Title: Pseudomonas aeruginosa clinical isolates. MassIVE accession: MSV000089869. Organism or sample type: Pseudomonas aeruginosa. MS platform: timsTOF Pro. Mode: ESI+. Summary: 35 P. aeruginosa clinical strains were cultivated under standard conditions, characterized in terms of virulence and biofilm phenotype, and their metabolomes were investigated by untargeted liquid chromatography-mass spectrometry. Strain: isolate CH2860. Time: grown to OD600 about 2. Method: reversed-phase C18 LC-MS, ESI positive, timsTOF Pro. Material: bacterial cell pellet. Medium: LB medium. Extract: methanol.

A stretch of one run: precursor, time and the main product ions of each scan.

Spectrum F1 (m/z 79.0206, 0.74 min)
46.994 : 29
61.010 : 151
62.018 : 57
63.997 : 1000
79.020 : 550

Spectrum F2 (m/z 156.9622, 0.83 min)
62.988 : 80
63.998 : 240
65.038 : 59
72.985 : 828
78.983 : 223
79.021 : 1000
86.096 : 166
88.982 : 97
88.992 : 179
91.973 : 74
97.064 : 48
97.958 : 42
100.993 : 42
106.991 : 200
114.999 : 32
116.977 : 905
117.043 : 29
117.120 : 44
120.990 : 38
130.066 : 50
138.952 : 242
156.961 : 103

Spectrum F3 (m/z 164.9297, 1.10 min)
62.981 : 1000
68.993 : 62
96.921 : 143
164.927 : 159

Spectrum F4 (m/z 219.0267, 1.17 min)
72.078 : 94
82.944 : 1000
84.081 : 380
85.083 : 81
86.064 : 165
86.993 : 162
87.975 : 148
91.980 : 88
120.002 : 192
130.086 : 296
159.053 : 158
177.061 : 451
184.096 : 81

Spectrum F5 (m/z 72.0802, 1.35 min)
53.010 : 33
55.053 : 975
56.049 : 500
57.057 : 1000
58.062 : 57
72.080 : 627

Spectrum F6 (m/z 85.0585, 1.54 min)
45.985 : 47
48.973 : 67
50.013 : 123
65.002 : 56
66.042 : 67
67.016 : 1000
68.055 : 89
85.058 : 504

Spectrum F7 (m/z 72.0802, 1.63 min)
51.994 : 110
55.053 : 831
56.048 : 81
56.055 : 119
57.057 : 1000
72.079 : 100

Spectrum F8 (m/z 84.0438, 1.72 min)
50.013 : 109
54.011 : 60
56.049 : 589
57.051 : 28
65.002 : 63
67.016 : 406
84.044 : 1000

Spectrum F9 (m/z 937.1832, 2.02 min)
76.021 : 103
130.050 : 193
131.045 : 89
136.062 : 176
144.011 : 76
153.066 : 61
162.023 : 145
177.034 : 267
179.047 : 116
181.063 : 102
182.081 : 91
185.038 : 257
231.044 : 401
257.077 : 63
355.074 : 132
484.116 : 340
486.111 : 83
538.126 : 95
595.150 : 109
613.157 : 1000
614.165 : 260
615.157 : 96

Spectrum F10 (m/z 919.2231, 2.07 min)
130.050 : 55
145.061 : 34
177.033 : 206
179.048 : 70
199.071 : 70
209.004 : 44
211.000 : 34
211.019 : 35
231.044 : 261
232.045 : 91
235.021 : 140
257.074 : 43
288.064 : 41
355.073 : 290
409.081 : 77
484.113 : 72
485.119 : 37
538.128 : 87
613.157 : 1000
614.162 : 259
615.157 : 115
616.160 : 36

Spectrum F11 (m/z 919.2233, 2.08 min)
130.051 : 57
131.045 : 36
145.061 : 38
155.082 : 43
177.034 : 172
181.061 : 31
199.071 : 81
211.022 : 49
231.043 : 341
232.047 : 30
235.021 : 104
265.030 : 37
355.074 : 266
356.075 : 38
409.084 : 69
484.120 : 149
485.115 : 43
538.126 : 120
595.146 : 40
613.158 : 1000
614.160 : 212
615.157 : 88

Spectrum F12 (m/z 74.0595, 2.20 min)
46.064 : 200
58.028 : 111
59.036 : 33
72.043 : 9
74.060 : 1000

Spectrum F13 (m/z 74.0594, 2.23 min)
46.064 : 235
47.066 : 7
58.028 : 131
59.036 : 71
60.044 : 30
72.044 : 14
74.059 : 1000

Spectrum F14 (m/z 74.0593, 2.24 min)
46.064 : 186
58.028 : 166
59.036 : 65
60.044 : 15
68.023 : 5
72.043 : 15
74.059 : 1000

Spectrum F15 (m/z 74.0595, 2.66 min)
46.064 : 153
50.515 : 63
58.028 : 106
59.035 : 52
59.521 : 48
60.042 : 33
72.045 : 40
74.059 : 1000

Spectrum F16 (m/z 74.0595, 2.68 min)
46.064 : 216
46.123 : 20
57.032 : 55
58.028 : 151
59.036 : 153
74.059 : 1000

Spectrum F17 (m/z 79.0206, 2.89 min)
45.987 : 22
46.994 : 109
47.965 : 42
48.973 : 52
61.010 : 103
62.018 : 48
62.990 : 78
63.997 : 1000
64.969 : 22
79.021 : 315

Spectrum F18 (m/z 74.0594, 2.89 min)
46.064 : 167
58.027 : 140
58.077 : 33
59.036 : 113
74.059 : 1000

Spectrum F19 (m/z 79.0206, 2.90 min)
46.994 : 93
48.974 : 55
61.010 : 107
62.018 : 87
62.991 : 68
63.997 : 1000
64.967 : 26
79.021 : 243

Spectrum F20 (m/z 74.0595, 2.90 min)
46.064 : 332
46.100 : 27
46.536 : 25
49.988 : 52
58.027 : 69
59.036 : 111
74.060 : 1000

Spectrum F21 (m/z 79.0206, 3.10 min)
45.986 : 29
46.994 : 84
48.974 : 51
60.973 : 25
61.010 : 190
62.018 : 56
62.989 : 63
63.997 : 1000
79.021 : 384

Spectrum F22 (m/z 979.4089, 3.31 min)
70.064 : 250
74.060 : 42
86.096 : 40
129.066 : 41
145.098 : 33
171.077 : 73
189.088 : 91
203.104 : 1000
204.107 : 81
217.082 : 72
274.140 : 152
275.142 : 20
288.121 : 35
472.203 : 35
490.214 : 511
491.218 : 88

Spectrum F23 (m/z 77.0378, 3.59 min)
49.007 : 107
50.001 : 75
50.015 : 484
50.087 : 30
51.022 : 1000
64.995 : 53
65.001 : 64
69.385 : 38
74.012 : 51
77.039 : 561

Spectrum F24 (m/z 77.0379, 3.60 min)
49.006 : 105
50.015 : 334
51.023 : 1000
65.000 : 84
74.014 : 138
77.038 : 707

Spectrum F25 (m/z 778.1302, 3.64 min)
97.030 : 80
108.044 : 49
112.051 : 46
113.035 : 141
120.081 : 1000
121.085 : 121
131.049 : 56
148.040 : 41
148.998 : 45
152.055 : 50
162.068 : 64
163.053 : 45
166.087 : 925
167.090 : 148
176.995 : 118
209.060 : 39
227.065 : 160
289.022 : 260
290.022 : 69
387.002 : 39
501.031 : 168
613.055 : 67

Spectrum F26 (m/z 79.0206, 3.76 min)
45.985 : 26
46.994 : 133
48.974 : 79
50.014 : 90
51.021 : 50
51.993 : 25
52.026 : 29
53.037 : 27
61.010 : 173
62.018 : 81
62.989 : 76
63.997 : 1000
64.970 : 23
75.017 : 24
77.038 : 248
79.020 : 366

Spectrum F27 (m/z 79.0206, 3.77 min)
46.995 : 267
47.966 : 51
48.973 : 164
49.006 : 46
50.015 : 229
50.969 : 38
51.022 : 301
59.967 : 25
61.007 : 35
62.989 : 127
63.997 : 1000
64.996 : 32
67.988 : 32
74.014 : 85
77.037 : 74
79.020 : 118

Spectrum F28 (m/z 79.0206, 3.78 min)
45.973 : 57
45.986 : 69
46.994 : 322
47.964 : 46
48.973 : 388
49.006 : 49
50.015 : 236
50.593 : 35
51.022 : 290
52.026 : 27
53.039 : 54
61.009 : 79
61.019 : 25
62.989 : 94
63.997 : 1000
64.968 : 32
65.001 : 135
65.993 : 91
74.014 : 37
77.039 : 157

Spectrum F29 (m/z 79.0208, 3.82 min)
46.994 : 67
47.966 : 26
48.973 : 55
60.986 : 21
61.009 : 85
62.017 : 77
62.990 : 53
63.997 : 1000
77.039 : 132
79.020 : 543

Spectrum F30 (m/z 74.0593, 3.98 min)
55.054 : 119
74.059 : 1000

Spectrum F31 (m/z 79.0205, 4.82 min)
46.994 : 34
48.973 : 40
61.010 : 108
62.018 : 80
62.990 : 45
63.997 : 1000
79.021 : 598

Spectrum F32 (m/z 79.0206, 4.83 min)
46.994 : 115
48.973 : 41
61.010 : 68
62.017 : 66
62.989 : 90
63.997 : 1000
79.021 : 295

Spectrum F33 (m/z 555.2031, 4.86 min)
107.061 : 24
134.071 : 490
135.075 : 34
180.077 : 1000
181.080 : 69
251.114 : 25
279.109 : 100
408.150 : 62
555.203 : 68

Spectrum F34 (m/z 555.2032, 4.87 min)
107.062 : 26
134.071 : 618
135.056 : 24
135.074 : 32
180.076 : 1000
181.082 : 76
251.113 : 31
279.108 : 146
408.151 : 44
555.204 : 79

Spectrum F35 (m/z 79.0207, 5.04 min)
46.994 : 73
48.973 : 42
61.009 : 120
62.018 : 51
62.990 : 39
63.997 : 1000
79.021 : 335

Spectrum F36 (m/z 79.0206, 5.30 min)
45.986 : 33
46.994 : 203
48.973 : 100
61.010 : 100
62.018 : 74
62.989 : 124
63.997 : 1000
64.970 : 26
79.021 : 423

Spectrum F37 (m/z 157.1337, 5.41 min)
53.036 : 113
60.986 : 347
61.010 : 90
63.001 : 257
63.997 : 103
68.934 : 61
70.067 : 148
71.067 : 119
72.986 : 601
78.997 : 170
79.020 : 1000
86.098 : 93
98.058 : 109
102.046 : 93
106.994 : 309
110.095 : 84
112.075 : 248
115.053 : 80
116.977 : 807
121.078 : 84
130.066 : 129
140.072 : 164

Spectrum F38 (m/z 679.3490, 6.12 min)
70.064 : 87
83.060 : 29
84.044 : 41
86.096 : 46
101.071 : 45
110.071 : 1000
111.075 : 23
123.056 : 26
130.050 : 30
147.076 : 32
155.093 : 205
176.082 : 41
221.103 : 36
244.128 : 114
249.097 : 48
266.125 : 159
267.129 : 23
323.146 : 43
408.236 : 63
436.230 : 180
437.233 : 50
679.348 : 510

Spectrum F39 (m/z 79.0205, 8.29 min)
45.975 : 47
45.986 : 103
46.994 : 78
47.965 : 23
48.974 : 169
62.017 : 66
62.989 : 75
63.997 : 1000
64.969 : 50
65.001 : 35
79.021 : 189

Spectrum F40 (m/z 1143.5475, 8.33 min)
70.065 : 36
86.095 : 52
167.081 : 37
184.109 : 65
212.103 : 380
213.106 : 66
229.155 : 601
230.158 : 76
309.144 : 24
316.150 : 36
343.198 : 39
413.206 : 46
423.225 : 38
440.250 : 715
441.253 : 167
510.220 : 36
527.246 : 83
528.250 : 24
738.363 : 45
755.389 : 1000
756.391 : 327
757.394 : 124

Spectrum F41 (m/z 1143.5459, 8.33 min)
70.064 : 37
86.096 : 39
184.107 : 35
212.103 : 369
213.107 : 38
229.155 : 443
230.158 : 61
316.149 : 51
343.197 : 38
413.204 : 41
423.223 : 39
440.251 : 509
441.253 : 129
442.259 : 22
510.219 : 29
527.247 : 69
528.245 : 27
553.333 : 32
738.365 : 25
755.389 : 1000
756.391 : 328
757.394 : 105

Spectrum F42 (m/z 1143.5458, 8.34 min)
70.064 : 52
86.096 : 41
167.081 : 35
184.109 : 48
212.103 : 406
213.105 : 38
229.154 : 440
230.158 : 65
316.150 : 48
343.197 : 47
413.203 : 58
440.250 : 675
441.253 : 156
510.219 : 39
527.247 : 72
528.246 : 38
553.333 : 34
738.361 : 38
755.388 : 1000
756.392 : 329
757.395 : 105
758.397 : 33

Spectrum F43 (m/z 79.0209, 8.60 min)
45.986 : 22
46.994 : 73
48.973 : 83
60.986 : 23
61.009 : 104
62.017 : 164
62.988 : 89
63.997 : 1000
64.213 : 28
64.969 : 40
79.021 : 374

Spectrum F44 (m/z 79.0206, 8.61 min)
45.987 : 30
46.994 : 171
48.974 : 81
53.039 : 42
61.010 : 85
62.016 : 50
62.989 : 86
63.997 : 1000
79.021 : 294

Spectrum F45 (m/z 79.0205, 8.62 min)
46.995 : 85
48.974 : 128
61.011 : 105
62.018 : 53
62.990 : 136
63.997 : 1000
79.021 : 304

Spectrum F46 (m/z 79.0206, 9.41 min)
45.986 : 42
46.994 : 52
48.973 : 102
61.010 : 145
62.018 : 100
62.989 : 42
63.997 : 1000
79.021 : 422

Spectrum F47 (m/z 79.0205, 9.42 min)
45.987 : 20
46.994 : 45
48.973 : 65
61.010 : 141
62.017 : 74
62.989 : 85
63.997 : 1000
65.479 : 20
79.021 : 305

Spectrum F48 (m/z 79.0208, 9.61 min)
46.994 : 126
48.973 : 61
61.010 : 72
62.990 : 88
63.997 : 1000
79.021 : 296

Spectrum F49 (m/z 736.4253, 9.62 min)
70.064 : 207
72.080 : 74
86.095 : 53
116.070 : 40
126.055 : 25
183.149 : 23
197.127 : 26
200.139 : 62
211.145 : 22
213.124 : 1000
214.127 : 102
215.138 : 26
230.114 : 67
312.192 : 28
581.339 : 22
630.369 : 22
630.874 : 36

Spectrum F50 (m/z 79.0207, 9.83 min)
46.994 : 102
47.965 : 34
48.974 : 27
61.009 : 46
62.018 : 37
62.989 : 127
63.997 : 1000
79.021 : 446

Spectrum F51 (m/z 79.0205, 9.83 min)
46.994 : 82
48.973 : 32
61.010 : 138
62.017 : 67
62.990 : 56
63.997 : 1000
64.999 : 20
79.020 : 640

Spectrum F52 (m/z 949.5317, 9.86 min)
70.064 : 196
72.080 : 55
116.071 : 94
169.134 : 37
197.130 : 73
211.145 : 39
213.124 : 1000
214.126 : 92
226.118 : 73
312.192 : 44
340.161 : 118
453.244 : 52
523.296 : 29
537.300 : 35
620.338 : 39
638.348 : 29
653.361 : 125
654.361 : 32
842.980 : 60
843.478 : 41
940.524 : 30
949.531 : 79

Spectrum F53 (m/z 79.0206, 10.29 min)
46.994 : 64
61.010 : 132
62.018 : 73
62.990 : 58
63.997 : 1000
79.020 : 561

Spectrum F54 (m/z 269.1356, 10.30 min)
97.063 : 123
98.069 : 117
109.991 : 110
136.059 : 175
139.051 : 52
152.035 : 71
152.050 : 104
178.015 : 142
181.090 : 113
182.116 : 71
195.097 : 120
197.117 : 168
209.970 : 172
211.087 : 113
225.047 : 81
251.044 : 81
269.136 : 1000

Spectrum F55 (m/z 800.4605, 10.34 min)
70.064 : 521
84.043 : 43
86.095 : 114
110.072 : 1000
111.074 : 96
116.070 : 90
141.104 : 43
197.127 : 67
211.144 : 119
221.102 : 53
229.156 : 92
230.114 : 43
362.180 : 82
363.186 : 49
439.291 : 68
447.273 : 67
475.268 : 219
476.273 : 69
572.318 : 43
685.400 : 125
686.402 : 75
800.460 : 208

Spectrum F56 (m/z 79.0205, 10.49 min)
46.994 : 62
61.010 : 108
62.018 : 55
62.990 : 31
63.997 : 1000
79.021 : 504

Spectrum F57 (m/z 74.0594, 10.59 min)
46.063 : 141
50.514 : 157
71.528 : 111
74.059 : 1000

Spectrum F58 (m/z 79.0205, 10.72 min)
46.994 : 41
48.973 : 30
61.010 : 100
62.018 : 56
62.989 : 38
63.997 : 1000
79.020 : 495

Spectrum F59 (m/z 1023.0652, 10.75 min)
70.064 : 130
72.080 : 65
126.056 : 95
195.112 : 65
226.119 : 123
263.139 : 452
294.180 : 72
340.161 : 116
360.193 : 1000
361.195 : 129
409.249 : 56
453.245 : 103
459.259 : 80
540.276 : 57
635.354 : 67
638.350 : 111
653.359 : 181
654.357 : 143
723.911 : 53
834.467 : 70
933.533 : 86
1023.066 : 229

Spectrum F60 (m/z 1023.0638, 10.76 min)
70.065 : 94
86.095 : 84
195.113 : 65
197.128 : 123
226.118 : 128
229.155 : 72
244.127 : 80
263.139 : 573
264.145 : 98
340.164 : 88
357.186 : 83
360.191 : 1000
361.196 : 328
453.243 : 108
537.299 : 95
594.322 : 69
635.354 : 74
638.349 : 101
653.361 : 226
654.362 : 103
834.461 : 73
1023.064 : 394

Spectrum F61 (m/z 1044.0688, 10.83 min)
70.065 : 148
200.137 : 71
228.136 : 62
245.114 : 1000
246.118 : 116
296.196 : 56
308.194 : 58
342.180 : 78
455.269 : 58
472.292 : 86
486.269 : 60
583.323 : 229
584.325 : 67
638.351 : 98
827.422 : 280
828.427 : 201
829.428 : 59
921.519 : 60
922.022 : 69
933.535 : 103
1032.583 : 55
1044.070 : 551

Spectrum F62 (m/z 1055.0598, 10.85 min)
70.063 : 74
183.151 : 74
200.139 : 221
209.094 : 61
226.154 : 113
245.115 : 250
246.116 : 73
325.191 : 63
339.240 : 68
340.136 : 68
584.328 : 60
638.351 : 84
818.957 : 66
828.428 : 128
849.406 : 70
850.415 : 77
941.002 : 72
941.501 : 123
941.998 : 81
1045.070 : 232
1045.570 : 127
1055.060 : 1000

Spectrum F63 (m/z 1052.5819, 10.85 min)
70.065 : 290
200.139 : 155
209.090 : 101
217.132 : 92
226.155 : 160
245.113 : 1000
246.115 : 156
308.196 : 115
342.185 : 122
455.267 : 105
583.324 : 203
584.325 : 107
620.341 : 92
638.352 : 138
827.422 : 442
828.428 : 192
829.424 : 112
1032.594 : 118
1043.566 : 462
1044.069 : 508
1044.573 : 496
1045.077 : 157
